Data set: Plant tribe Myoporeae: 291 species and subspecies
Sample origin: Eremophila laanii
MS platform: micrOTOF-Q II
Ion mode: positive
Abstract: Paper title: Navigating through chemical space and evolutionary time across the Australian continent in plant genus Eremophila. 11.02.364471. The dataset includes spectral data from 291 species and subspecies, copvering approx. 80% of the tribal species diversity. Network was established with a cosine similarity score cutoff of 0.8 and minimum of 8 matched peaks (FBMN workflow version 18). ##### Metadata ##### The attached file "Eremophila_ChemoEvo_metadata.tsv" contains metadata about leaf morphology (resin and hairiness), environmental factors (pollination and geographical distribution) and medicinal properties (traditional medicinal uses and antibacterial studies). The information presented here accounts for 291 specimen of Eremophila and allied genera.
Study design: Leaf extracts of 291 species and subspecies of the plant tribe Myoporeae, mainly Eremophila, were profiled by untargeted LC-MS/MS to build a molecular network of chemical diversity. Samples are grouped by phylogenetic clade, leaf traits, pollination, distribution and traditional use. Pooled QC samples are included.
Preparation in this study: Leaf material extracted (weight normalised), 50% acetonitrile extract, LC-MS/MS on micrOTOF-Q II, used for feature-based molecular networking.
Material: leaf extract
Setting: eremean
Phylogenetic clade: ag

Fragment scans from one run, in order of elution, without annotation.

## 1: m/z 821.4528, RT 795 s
strong (>30%): 297.172 375.219 393.230
medium (5-30%): 113.097 175.147 201.129 255.157 298.184 309.171 315.191 323.184 333.205 334.211 357.204 376.219 394.232 411.244
weak (<5%): 141.052

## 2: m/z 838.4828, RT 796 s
strong (>30%): 375.220 393.225 411.239 428.265
medium (5-30%): 113.096 297.174 309.171 315.198 323.177 333.206 357.209 376.225 394.224 412.242 413.244 429.272
weak (<5%): 175.151 201.129 281.182 297.261 298.158 316.230

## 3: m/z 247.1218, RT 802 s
strong (>30%): 83.049
medium (5-30%): 84.052 95.012 151.075
weak (<5%): 81.033 109.068 123.075

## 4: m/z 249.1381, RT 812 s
strong (>30%): 83.048 95.012
medium (5-30%): 69.072 79.053 84.050 93.071 111.118 121.102 151.075
weak (<5%): 81.070 91.060 105.070 122.103

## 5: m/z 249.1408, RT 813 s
strong (>30%): 83.050 95.013
medium (5-30%): 69.070 96.019 105.070 121.101 147.079 151.072
weak (<5%): 79.052 93.073 95.085

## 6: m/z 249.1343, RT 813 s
strong (>30%): 83.049 95.013
medium (5-30%): 69.068 81.069 93.070 121.099 151.074
weak (<5%): 96.015 105.070

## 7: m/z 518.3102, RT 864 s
strong (>30%): 104.106 184.073
medium (5-30%): 83.048 84.053 175.113 185.076 203.185 500.313

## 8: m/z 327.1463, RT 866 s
strong (>30%): 69.070 83.013 227.068 231.063 241.086 245.082 271.094
medium (5-30%): 95.086 187.072 189.097 211.077 212.104 225.094 228.076 243.064 246.082 253.087 257.088 259.093 267.133 281.156 309.164

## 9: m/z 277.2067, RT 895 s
strong (>30%): 79.055 93.069
medium (5-30%): 67.056 69.076 77.035 81.073 83.054 91.053 94.072 95.087 105.070 107.085 109.099 119.085 121.100 135.117 136.125 171.129
weak (<5%): 121.060 133.102 137.131 161.127

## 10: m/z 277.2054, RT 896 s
strong (>30%): 79.055 93.070 107.084 135.117
medium (5-30%): 67.054 68.054 69.070 77.035 81.067 83.086 91.054 94.070 95.087 96.090 108.084 109.101 109.147 121.101 133.101
weak (<5%): 99.043 159.117

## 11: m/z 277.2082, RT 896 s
strong (>30%): 79.054 93.069
medium (5-30%): 67.053 69.068 77.039 81.068 83.087 91.053 94.073 95.089 97.107 105.071 105.094 107.086 109.106 121.100 122.106 133.110 135.117 147.126 149.127 171.124

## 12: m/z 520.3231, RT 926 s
strong (>30%): 104.106 184.073
medium (5-30%): 83.048 86.094 185.088 258.124 353.306 502.319 502.382

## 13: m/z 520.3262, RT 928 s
strong (>30%): 104.108 184.073
medium (5-30%): 86.098 133.117 184.162 258.107 337.259 502.322

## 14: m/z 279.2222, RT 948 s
strong (>30%): 67.055 81.070 95.085 109.102
medium (5-30%): 65.038 79.054 80.060 82.073 83.043 83.089 91.055 93.069 96.085 96.107 107.087 117.091 123.117 131.083 149.135 227.097
weak (<5%): 71.049 121.100

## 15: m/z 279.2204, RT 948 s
strong (>30%): 67.054 81.069 95.086
medium (5-30%): 65.037 68.056 69.070 79.053 93.071 95.047 96.088 105.068 107.091 109.102 121.100 135.115 159.112
weak (<5%): 77.042 83.093 97.099 119.083 123.141 173.128

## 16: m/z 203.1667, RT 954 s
strong (>30%): 91.054 95.084 105.070 119.085 133.099 147.117
medium (5-30%): 67.054 69.069 77.043 79.056 81.069 93.070 107.084 109.107 120.088 121.101 122.122 123.116 131.085 145.098 148.135 161.130

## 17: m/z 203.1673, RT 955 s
strong (>30%): 91.055 105.070 119.085 133.101 147.116
medium (5-30%): 67.058 77.038 79.054 81.069 93.070 95.085 106.072 107.085 109.102 117.070 121.101 122.108 131.083 135.117 145.098 148.121 161.134

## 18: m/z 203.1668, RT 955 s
strong (>30%): 91.054 105.069 119.085 133.100 147.114
medium (5-30%): 67.054 69.069 77.037 79.053 81.070 93.069 95.086 106.072 107.087 109.100 120.090 121.102 131.084 134.103 145.098 159.115 161.132

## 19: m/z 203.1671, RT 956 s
strong (>30%): 95.087 105.070 109.101 119.084 133.099 147.116
medium (5-30%): 67.053 69.069 79.054 81.068 91.057 93.068 106.072 107.085 117.068 117.095 121.102 131.084 135.115 145.102 160.124 161.133

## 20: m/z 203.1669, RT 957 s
strong (>30%): 91.054 95.086 105.069 119.085 133.101 147.117
medium (5-30%): 67.055 77.038 79.054 81.069 93.071 106.072 107.084 109.102 117.072 120.090 121.099 131.089 135.115 145.101 148.118 161.132

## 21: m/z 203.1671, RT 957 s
strong (>30%): 91.054 93.071 95.086 105.070 119.084 133.102 147.117
medium (5-30%): 67.055 69.071 79.054 81.069 106.073 107.084 109.102 117.070 120.090 121.101 131.084 145.100 148.119 161.133 173.131

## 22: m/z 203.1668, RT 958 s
strong (>30%): 81.069 91.055 95.084 105.070 119.086 133.101 147.117
medium (5-30%): 67.053 69.069 77.038 79.055 93.070 106.073 107.084 109.101 120.090 121.100 131.084 145.100 148.119 159.118 161.134

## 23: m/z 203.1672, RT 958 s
strong (>30%): 81.070 91.054 105.070 119.085 133.101 147.118
medium (5-30%): 67.054 69.068 79.054 93.070 95.086 106.072 107.086 109.102 120.087 121.101 131.086 134.108 145.100 148.120 159.115 161.132

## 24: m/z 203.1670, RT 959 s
strong (>30%): 81.069 91.055 105.070 119.085 133.102 147.117
medium (5-30%): 67.054 69.069 77.038 79.054 93.070 95.085 106.073 107.086 109.100 117.071 121.100 131.084 145.099 148.119 159.116 161.131

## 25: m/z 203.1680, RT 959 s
strong (>30%): 81.068 91.054 95.085 105.070 119.085 133.101 147.115
medium (5-30%): 67.054 69.071 77.037 79.055 93.071 107.084 109.101 117.071 121.100 123.115 145.101 148.119 159.116 160.122 161.133

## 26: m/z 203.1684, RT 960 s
strong (>30%): 91.055 95.085 105.071 119.085 133.100 147.115
medium (5-30%): 67.054 69.071 77.037 79.053 81.070 93.070 107.085 109.101 117.066 121.099 134.102 135.118 145.100 159.116 160.125 161.133

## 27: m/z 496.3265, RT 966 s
strong (>30%): 104.106 184.074
medium (5-30%): 83.047
weak (<5%): 125.018 185.082 351.352 419.287 478.329

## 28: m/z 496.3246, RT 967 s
strong (>30%): 104.108 184.073
medium (5-30%): 83.050 86.097 185.078 258.105 313.272 478.334

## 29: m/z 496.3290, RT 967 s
strong (>30%): 104.107 184.073
medium (5-30%): 86.094 105.109 478.323
weak (<5%): 83.050 185.077

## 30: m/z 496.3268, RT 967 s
strong (>30%): 104.107 184.072
medium (5-30%): 83.048 185.073
weak (<5%): 86.097 479.328

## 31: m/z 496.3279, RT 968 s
strong (>30%): 104.107 184.073
medium (5-30%): 105.108 185.079
weak (<5%): 86.097

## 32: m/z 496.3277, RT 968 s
strong (>30%): 104.108 184.073
medium (5-30%): 86.098 185.078 478.332

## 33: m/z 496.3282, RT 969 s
strong (>30%): 104.106 184.072 496.335
medium (5-30%): 86.094 185.076 478.332

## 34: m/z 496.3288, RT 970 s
strong (>30%): 104.106 184.073
medium (5-30%): 86.098 105.109 185.074 478.320

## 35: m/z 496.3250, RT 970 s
strong (>30%): 104.107 184.073
medium (5-30%): 185.076 478.333
weak (<5%): 313.272

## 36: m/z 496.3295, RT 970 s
strong (>30%): 104.106 184.072
medium (5-30%): 86.095 185.075 478.335
weak (<5%): 258.102

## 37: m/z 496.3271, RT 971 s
strong (>30%): 104.107 184.073
medium (5-30%): 86.096 478.324
weak (<5%): 185.079

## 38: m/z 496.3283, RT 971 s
strong (>30%): 104.107 184.073
medium (5-30%): 86.096 185.079 478.326
weak (<5%): 105.112

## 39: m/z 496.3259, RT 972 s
strong (>30%): 104.106 184.073
medium (5-30%): 86.098 185.079 478.330
weak (<5%): 105.114 124.998 258.107

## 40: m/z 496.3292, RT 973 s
strong (>30%): 104.106 184.072
medium (5-30%): 86.097 185.078

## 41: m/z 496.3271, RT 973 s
strong (>30%): 104.107 184.072
medium (5-30%): 185.076
weak (<5%): 86.096 478.331

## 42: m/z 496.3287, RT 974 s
strong (>30%): 104.107 184.073
medium (5-30%): 86.096 185.074
weak (<5%): 105.111 258.107

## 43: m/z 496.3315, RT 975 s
strong (>30%): 104.107 184.073 496.337
medium (5-30%): 86.096 185.078 478.327
weak (<5%): 105.111 313.281

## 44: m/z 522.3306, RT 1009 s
strong (>30%): 104.108 184.075
medium (5-30%): 83.082 86.094 105.067 105.109 135.112 185.074 211.148 258.106 504.375

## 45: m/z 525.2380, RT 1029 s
strong (>30%): 83.048
medium (5-30%): 84.051 85.058 104.106 184.096 185.092 261.120 267.091 315.172
weak (<5%): 243.099 289.065

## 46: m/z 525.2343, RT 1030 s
strong (>30%): 83.049
medium (5-30%): 84.050 95.019 228.121 261.124 315.165 427.172 523.382
weak (<5%): 243.099 244.116

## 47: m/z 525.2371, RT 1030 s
strong (>30%): 83.049 261.110
medium (5-30%): 84.051 164.062 171.122 183.133 184.076 262.118 315.169 327.167 434.185

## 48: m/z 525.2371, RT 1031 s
strong (>30%): 83.048
medium (5-30%): 84.054 104.120 179.080 185.082 243.100 245.114 261.126 262.121 271.204 315.153 327.121 523.354
weak (<5%): 104.105 173.098 315.207 427.163

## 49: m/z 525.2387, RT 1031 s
strong (>30%): 83.048
medium (5-30%): 84.051 243.101 261.106 315.154

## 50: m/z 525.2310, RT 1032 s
strong (>30%): 83.049
medium (5-30%): 84.052 133.019 164.041 166.076 184.082 189.103 243.103 247.132 261.109 262.188 306.719 315.159 316.165

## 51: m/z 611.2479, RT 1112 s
strong (>30%): 611.249
medium (5-30%): 336.275 533.215 593.230 594.036 594.249

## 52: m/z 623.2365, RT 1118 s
strong (>30%): 545.218 605.239 606.234
medium (5-30%): 483.110 546.203 606.334 607.238 608.294

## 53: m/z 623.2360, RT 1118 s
strong (>30%): 605.242 623.245
medium (5-30%): 545.237 606.230 607.264
weak (<5%): 573.185 573.241 605.408 610.509

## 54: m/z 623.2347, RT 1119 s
strong (>30%): 605.250 606.234
medium (5-30%): 99.048 305.222 315.256 545.223 546.240 564.193 573.204 591.218 607.244

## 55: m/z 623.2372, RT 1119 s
strong (>30%): 605.236 606.240
medium (5-30%): 545.219 546.223 606.521

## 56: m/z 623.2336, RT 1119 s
strong (>30%): 605.236 606.226
medium (5-30%): 545.205 564.219 607.221

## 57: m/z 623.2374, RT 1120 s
strong (>30%): 623.246
medium (5-30%): 605.234 606.240 606.317
weak (<5%): 498.283 528.275 545.223 607.235

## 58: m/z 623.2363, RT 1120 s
strong (>30%): 546.213 605.245 606.231
medium (5-30%): 238.075 473.192 545.237 546.353 606.384 617.098

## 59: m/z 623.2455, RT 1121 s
strong (>30%): 605.229 623.249
medium (5-30%): 545.217 573.201 578.930 605.308 606.246
weak (<5%): 532.169 595.567 607.195

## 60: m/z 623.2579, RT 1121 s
strong (>30%): 545.223 605.235 606.232
medium (5-30%): 546.208 563.209 574.311 606.339
